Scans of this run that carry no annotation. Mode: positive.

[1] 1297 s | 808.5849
strong (>30%): 504.308 522.171 526.274
medium (5-30%): 478.271 496.350 503.776 544.029 552.366 570.330 624.786 625.362 667.377 748.273
weak (<5%): 557.326

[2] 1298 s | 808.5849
strong (>30%): 504.292 522.212 526.236 544.120
medium (5-30%): 448.100 477.541 478.211 552.289 570.114 625.120 666.163
weak (<5%): 496.114 667.469 680.623

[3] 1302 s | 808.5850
strong (>30%): 504.184 522.178 526.169
medium (5-30%): 478.142 496.136 544.441 551.895 569.899 625.288 667.187
weak (<5%): 447.911 552.398 570.536 747.936

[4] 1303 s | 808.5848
strong (>30%): 504.171 522.091 526.142
medium (5-30%): 478.207 496.258 521.472 544.269 552.227 625.188 667.102 681.316 747.943 748.551 790.270

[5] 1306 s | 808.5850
strong (>30%): 504.074 522.113 526.195
medium (5-30%): 478.213 496.211 544.356 552.050 570.232 622.800 625.312 747.954 748.495
weak (<5%): 409.656 495.271

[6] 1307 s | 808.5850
strong (>30%): 504.218 522.147 526.148
medium (5-30%): 339.067 478.207 496.166 544.056 552.208 569.707 570.239 623.320 625.515 748.266
weak (<5%): 746.999

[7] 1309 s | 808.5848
strong (>30%): 504.192 521.991 526.185
medium (5-30%): 478.108 496.217 522.492 544.198 552.026 552.532 570.137 667.254 747.177 747.855 748.589

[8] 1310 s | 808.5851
strong (>30%): 478.074 504.258 522.301 526.116
medium (5-30%): 496.058 544.216 552.222 570.109 625.451 651.398 748.267 749.226
weak (<5%): 592.239 624.824

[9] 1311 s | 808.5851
strong (>30%): 504.165 522.102 526.175
medium (5-30%): 478.227 489.282 496.168 543.878 552.147 569.486 570.242 625.297 691.112 791.075
weak (<5%): 445.260

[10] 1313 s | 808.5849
strong (>30%): 504.182 522.252 526.173
medium (5-30%): 478.124 544.129 552.238 570.240 625.430 689.852 691.096 748.030 749.142
weak (<5%): 338.873 569.570

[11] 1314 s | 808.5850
strong (>30%): 504.214 522.180 526.174 552.232 748.148
medium (5-30%): 478.142 496.292 544.021 570.283 625.178 667.630 691.197 749.066
weak (<5%): 790.503

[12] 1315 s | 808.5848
strong (>30%): 504.140 522.239 526.197
medium (5-30%): 339.302 445.266 478.191 543.994 550.507 552.210 570.194 625.249 691.130 748.092 748.899

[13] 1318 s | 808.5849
strong (>30%): 504.265 522.197 526.137 748.148
medium (5-30%): 447.935 477.798 478.323 496.357 544.229 552.203 569.963 625.286 719.880 748.869

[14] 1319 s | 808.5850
strong (>30%): 504.134 522.159 526.199 748.188
medium (5-30%): 478.104 496.375 544.105 552.021 614.297 625.280 691.111 749.176
weak (<5%): 283.354 339.311

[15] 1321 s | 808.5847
strong (>30%): 496.060 504.208 521.904 522.405 526.145 552.018 748.327
medium (5-30%): 478.165 544.078 624.330 625.212 721.654 747.573 748.914

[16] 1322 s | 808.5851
strong (>30%): 504.109 522.185 526.204 552.331
medium (5-30%): 339.348 478.159 496.250 544.162 624.277 625.465 690.309 747.928 748.430 749.117

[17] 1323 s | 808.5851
strong (>30%): 478.172 504.224 522.039 526.256 552.153 748.201 749.068
medium (5-30%): 496.131 544.029 577.525 625.221 667.385 690.210 691.002

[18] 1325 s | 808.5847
strong (>30%): 504.158 522.204 526.265 552.236
medium (5-30%): 478.192 496.090 525.755 544.183 625.174 690.630 747.810 748.367 749.009 790.418

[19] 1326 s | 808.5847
strong (>30%): 504.215 522.237 526.187 748.312
medium (5-30%): 478.186 496.008 521.733 544.359 552.329 623.327 624.420 625.225 721.287 749.157

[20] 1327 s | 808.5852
strong (>30%): 504.206 521.966 526.186
medium (5-30%): 478.123 496.206 522.551 544.191 552.113 624.430 625.270 690.035 748.191 749.277 775.732

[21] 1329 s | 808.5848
strong (>30%): 504.214 522.268 526.277 625.203 748.287 749.514
medium (5-30%): 445.442 478.015 496.208 543.929 551.845 552.397 570.168 690.256

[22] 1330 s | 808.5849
strong (>30%): 504.134 522.215 526.119 552.374 748.268 749.071
medium (5-30%): 448.296 496.187 544.228 623.387 625.421 667.086 733.913 773.905

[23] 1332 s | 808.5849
strong (>30%): 477.999 504.099 522.254 526.178 748.287 749.043
medium (5-30%): 496.327 504.601 543.818 544.381 552.137 569.975 625.267 790.659

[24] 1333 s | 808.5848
strong (>30%): 504.183 522.097 526.164 625.164
medium (5-30%): 478.084 495.859 544.062 552.413 570.281 748.152 748.981 749.595
weak (<5%): 339.030 526.868

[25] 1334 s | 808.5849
strong (>30%): 504.344 522.082 526.296 570.157 625.165 747.974
medium (5-30%): 478.227 503.835 543.637 544.213 552.293 667.242 748.480 749.107

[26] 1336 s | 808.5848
strong (>30%): 504.187 522.223 526.173 748.220
medium (5-30%): 478.408 521.568 543.952 552.131 570.289 597.180 624.702 625.409 699.781 749.008

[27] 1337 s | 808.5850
strong (>30%): 504.277 522.149 526.143 544.075 748.210 749.008
medium (5-30%): 445.402 478.192 496.472 570.468 624.269 625.469 749.548 789.981

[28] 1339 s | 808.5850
strong (>30%): 504.208 522.119 526.193 749.422
medium (5-30%): 445.182 478.271 524.350 525.679 544.207 570.172 624.450 625.399 666.937 748.108

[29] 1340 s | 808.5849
strong (>30%): 504.229 522.336 526.277 748.180 749.232
medium (5-30%): 414.930 478.049 496.389 524.303 525.616 552.055 625.286 667.319 769.816

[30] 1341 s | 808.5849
strong (>30%): 504.346 522.207 526.070 625.331 747.576 749.161
medium (5-30%): 478.213 503.823 506.132 524.131 543.871 570.133 667.209 748.336

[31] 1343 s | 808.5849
strong (>30%): 504.228 522.014 524.140 526.465 625.401 748.183 748.779
medium (5-30%): 478.170 506.380 544.104 624.548 749.333 762.159 790.190

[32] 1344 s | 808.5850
strong (>30%): 504.217 506.153 522.287 524.126 526.229 544.161 625.361 748.167 749.283
medium (5-30%): 478.230 525.479 549.293 570.235 623.345

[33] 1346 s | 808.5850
strong (>30%): 504.147 522.085 524.117 526.210 748.183 749.146
medium (5-30%): 478.129 496.182 544.288 551.947 570.213 625.380 747.304 790.376

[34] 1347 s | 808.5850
strong (>30%): 478.257 496.070 504.146 522.198 524.140 526.127 569.965 748.240 749.130
medium (5-30%): 506.398 544.093 624.433 625.201 747.114

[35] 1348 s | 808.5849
strong (>30%): 478.274 504.202 506.162 522.152 524.161 526.196 748.088 748.995
medium (5-30%): 339.076 544.149 552.195 602.000 624.206 789.705

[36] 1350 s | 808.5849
strong (>30%): 504.038 506.147 522.092 524.139 526.143 748.185 749.215
medium (5-30%): 478.159 523.046 543.880 552.155 624.263 625.172 747.103

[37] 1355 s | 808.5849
strong (>30%): 522.344 524.143 748.110 749.410
medium (5-30%): 478.211 496.160 506.367 525.967 526.625 542.156 544.182 552.500 570.226 624.985

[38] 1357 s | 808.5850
strong (>30%): 524.264 748.306 749.139
medium (5-30%): 478.067 504.220 506.153 522.051 526.207 542.067 552.409 624.406 625.314 666.721 747.621

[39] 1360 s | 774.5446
strong (>30%): 390.095
medium (5-30%): 292.183 385.081 756.167

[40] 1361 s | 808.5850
strong (>30%): 504.346 506.189 524.136 526.340 748.155 749.149 758.210 758.824
medium (5-30%): 341.423 522.288 552.208 577.301 624.920 667.398

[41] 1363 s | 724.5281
strong (>30%): 364.074 390.103
medium (5-30%): 266.267 335.251 336.166 361.110 362.106 388.307 583.077 706.185
weak (<5%): 334.747 389.268

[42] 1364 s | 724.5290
strong (>30%): 364.085 390.043
medium (5-30%): 266.215 335.039 361.220 583.162 706.302
weak (<5%): 292.290 362.092

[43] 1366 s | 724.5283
strong (>30%): 364.083 390.079
medium (5-30%): 266.215 335.046 361.232 362.114 583.275 706.315
weak (<5%): 292.312 335.973 363.443 388.219

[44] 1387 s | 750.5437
strong (>30%): 390.132
medium (5-30%): 292.151 361.039 609.131 732.195

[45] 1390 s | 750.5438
strong (>30%): 390.108
medium (5-30%): 292.175 361.131 609.185 732.199

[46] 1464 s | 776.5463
strong (>30%): 390.127 591.260
medium (5-30%): 292.242 387.120 416.170 635.174 758.278

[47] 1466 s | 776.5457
strong (>30%): 390.081 591.208
medium (5-30%): 292.303 387.187 416.135 418.160 733.216 758.206
weak (<5%): 361.225

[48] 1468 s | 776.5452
strong (>30%): 390.050 591.656
medium (5-30%): 364.409 387.248 416.289 472.201 590.973 653.000 678.324 757.951 758.584 759.500
weak (<5%): 413.250 733.000

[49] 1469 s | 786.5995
strong (>30%): 504.185 522.097
medium (5-30%): 529.254 603.448 657.995 768.184
weak (<5%): 479.290 496.295 497.192 601.210 645.170 766.993

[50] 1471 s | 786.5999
strong (>30%): 504.187 522.145
medium (5-30%): 448.202 603.270 645.221 726.313
weak (<5%): 502.393 550.299 726.967

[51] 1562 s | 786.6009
strong (>30%): 504.139 522.225
medium (5-30%): 478.069 495.975 502.222 506.324 521.633 524.135 530.127 548.237 603.187
weak (<5%): 547.697 644.621

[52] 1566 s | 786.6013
strong (>30%): 504.207 522.239
medium (5-30%): 476.254 478.024 502.125 506.291 524.129 530.227 548.395 603.395
weak (<5%): 505.760 597.517

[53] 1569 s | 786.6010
strong (>30%): 504.188 522.216
medium (5-30%): 478.374 496.358 502.156 506.205 524.142 530.162 548.137 603.316
weak (<5%): 445.138 532.165 622.220 727.357

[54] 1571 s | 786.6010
strong (>30%): 502.123 504.127 522.177
medium (5-30%): 478.259 506.226 524.103 530.071 603.332
weak (<5%): 495.744 645.614 657.390 742.236

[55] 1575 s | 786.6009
strong (>30%): 504.201 522.114
medium (5-30%): 478.450 502.182 506.195 519.868 524.088 548.148 550.218 603.172 603.724 643.699
weak (<5%): 477.855 530.228

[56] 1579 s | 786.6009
strong (>30%): 502.160 504.173 522.189
medium (5-30%): 478.283 496.083 506.236 523.558 524.129 530.214 548.078 603.322 666.412
weak (<5%): 521.642 645.483

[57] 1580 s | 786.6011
strong (>30%): 502.074 504.263 522.108 524.204
medium (5-30%): 445.401 478.312 506.269 522.615 530.168 548.259 603.274
weak (<5%): 476.224 519.946 687.145

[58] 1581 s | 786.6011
strong (>30%): 502.122 504.215 522.132 524.142
medium (5-30%): 478.311 506.172 520.134 530.091 532.315 548.193 550.311 602.695 603.303 729.308

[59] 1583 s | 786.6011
strong (>30%): 504.176 522.140 524.149
medium (5-30%): 478.116 502.221 506.381 529.906 532.258 548.062 603.311
weak (<5%): 504.778 644.240

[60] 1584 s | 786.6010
strong (>30%): 504.181 522.102 524.108
medium (5-30%): 478.410 502.147 506.158 530.108 548.049 603.338
weak (<5%): 603.855 644.269 727.437 769.288

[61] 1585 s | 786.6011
strong (>30%): 502.144 504.203 522.220
medium (5-30%): 478.088 506.005 521.704 524.151 530.275 548.128 603.414 623.373
weak (<5%): 316.780 652.375 750.923

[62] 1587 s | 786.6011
strong (>30%): 502.177 504.091 506.111 522.148
medium (5-30%): 445.405 478.162 496.358 504.694 523.871 524.377 530.256 547.904 603.226 645.163

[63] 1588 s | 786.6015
strong (>30%): 502.258 504.121 522.111
medium (5-30%): 478.278 506.305 520.267 524.064 530.290 548.446 603.337
weak (<5%): 495.983 547.932 768.731

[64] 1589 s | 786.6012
strong (>30%): 504.124 522.083
medium (5-30%): 502.074 506.189 524.237 603.326
weak (<5%): 496.268 534.704

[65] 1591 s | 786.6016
strong (>30%): 504.133 522.156
medium (5-30%): 478.222 502.078 506.210 524.321 530.236 548.140 603.343
weak (<5%): 520.154 523.671 556.758 665.487

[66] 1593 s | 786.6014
strong (>30%): 502.179 504.176 522.062 524.125
medium (5-30%): 478.191 505.655 506.193 548.266 603.241
weak (<5%): 448.049 503.476 603.844

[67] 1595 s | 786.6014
strong (>30%): 502.166 504.110 522.183 524.189
medium (5-30%): 478.242 506.241 530.129 603.416 644.161
weak (<5%): 419.206 494.085 520.337 548.282

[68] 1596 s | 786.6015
strong (>30%): 502.121 504.150 522.307 524.081
medium (5-30%): 478.231 506.115 520.211 521.779 603.033
weak (<5%): 529.965 548.204

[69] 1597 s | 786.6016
strong (>30%): 502.100 504.090 506.215 522.042 524.216
medium (5-30%): 478.025 523.694 532.378 586.315 602.720 603.399 645.255
weak (<5%): 448.329 548.146

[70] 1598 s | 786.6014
strong (>30%): 502.221 504.154 522.120 524.176
medium (5-30%): 495.940 506.239 520.207 530.079 603.134
weak (<5%): 447.966 644.205 768.062

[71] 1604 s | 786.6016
strong (>30%): 502.086 504.269 506.160 522.276 524.106
medium (5-30%): 502.605 503.759 516.055 519.802 520.554 521.731 530.261 603.157
weak (<5%): 727.411

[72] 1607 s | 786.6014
strong (>30%): 502.129 504.201 506.147 522.248 524.192 603.288
medium (5-30%): 476.306 520.357 521.654 548.258
weak (<5%): 519.385 550.230 724.151 767.323

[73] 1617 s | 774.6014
strong (>30%): 492.179 504.181 510.318 518.289 536.070 632.312
medium (5-30%): 478.280 496.121 522.003 590.931 604.517 630.143 633.190 756.345

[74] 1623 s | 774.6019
strong (>30%): 478.272 492.202 504.181 510.182 518.287 536.152 632.403
medium (5-30%): 496.312 506.203 522.312 591.122 631.698 633.328 755.191

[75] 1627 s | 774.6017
strong (>30%): 478.314 492.302 504.213 510.299 632.144
medium (5-30%): 496.130 509.772 518.267 522.371 536.095 591.517 631.247 632.910 731.291

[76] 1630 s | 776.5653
strong (>30%): 392.107
medium (5-30%): 294.166 385.106 758.238

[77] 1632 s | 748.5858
strong (>30%): 478.202 510.131 606.290 607.251
medium (5-30%): 464.288 465.152 492.082 496.233 506.267 603.128 604.214 605.327 705.385 730.277

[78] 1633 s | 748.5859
strong (>30%): 478.277 492.252 509.313 510.205 604.420 606.296 607.145 705.324
medium (5-30%): 464.370 506.317 524.241 605.276 729.582 730.284

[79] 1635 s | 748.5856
strong (>30%): 510.127 606.232 607.147
medium (5-30%): 390.394 478.169 492.250 496.183 524.293 604.260 605.321 705.211 730.395 731.198
weak (<5%): 463.807

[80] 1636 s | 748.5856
strong (>30%): 510.286 606.482 607.271
medium (5-30%): 464.218 478.126 492.218 496.087 506.920 509.244 524.167 604.266 605.111 605.779 729.887

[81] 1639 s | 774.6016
strong (>30%): 492.137 504.107 510.213 632.253
medium (5-30%): 478.184 490.114 496.113 509.656 518.451 524.145 535.982 591.411 631.220 633.395

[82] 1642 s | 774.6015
strong (>30%): 492.237 504.209 510.120 632.329
medium (5-30%): 307.267 478.370 490.101 506.309 522.234 524.116 536.170 591.311 633.313 756.166

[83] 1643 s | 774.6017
strong (>30%): 478.427 490.287 492.176 504.232 510.186
medium (5-30%): 445.197 503.721 522.184 524.009 536.116 591.334 632.620 633.131 731.506

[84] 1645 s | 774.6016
strong (>30%): 478.361 492.139 504.133 510.143 518.330
medium (5-30%): 490.110 506.163 521.965 524.267 550.536 591.461 632.333 633.232 731.140

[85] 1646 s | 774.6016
strong (>30%): 492.325 504.203 510.125 633.192
medium (5-30%): 478.302 490.079 506.139 518.162 522.129 524.345 536.105 591.290 632.112 731.275

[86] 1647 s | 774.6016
strong (>30%): 492.333 504.209 510.131
medium (5-30%): 338.990 478.319 490.291 522.100 524.059 536.194 550.389 632.179 633.283 728.509 731.321

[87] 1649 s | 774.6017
strong (>30%): 492.110 504.168 510.155
medium (5-30%): 478.143 490.244 506.385 518.189 521.720 536.130 591.458 632.554 633.128 667.544 731.151

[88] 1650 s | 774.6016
strong (>30%): 492.112 504.141 506.184 510.104 524.233 536.254 632.293
medium (5-30%): 490.013 517.986 521.946 591.333 631.476 633.139 730.901

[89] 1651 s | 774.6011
strong (>30%): 490.130 492.252 504.168 510.107 518.267 591.111 632.377 633.332 731.082
medium (5-30%): 478.165 496.130 506.242 524.295 536.088

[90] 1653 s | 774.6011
strong (>30%): 492.169 504.111 510.193
medium (5-30%): 464.250 478.416 518.082 522.220 524.016 536.321 591.509 604.901 632.378 633.086 731.197

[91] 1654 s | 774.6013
strong (>30%): 490.153 492.146 504.262 510.014 591.097 731.222
medium (5-30%): 478.035 496.187 506.146 518.286 521.851 524.110 536.313 632.787

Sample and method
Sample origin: Homo sapiens
Preparation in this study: Lipid extraction from cultured fibroblasts; lipidomics by LC-MS.
Sample: material: fibroblast cells; treatment: human cytomegalovirus infection
Dataset: MetaboLights MTBLS652 - GNPS Infection-Induced Peroxisome Biogenesis Is a Metabolic Strategy for Herpesvirus Replication
Repository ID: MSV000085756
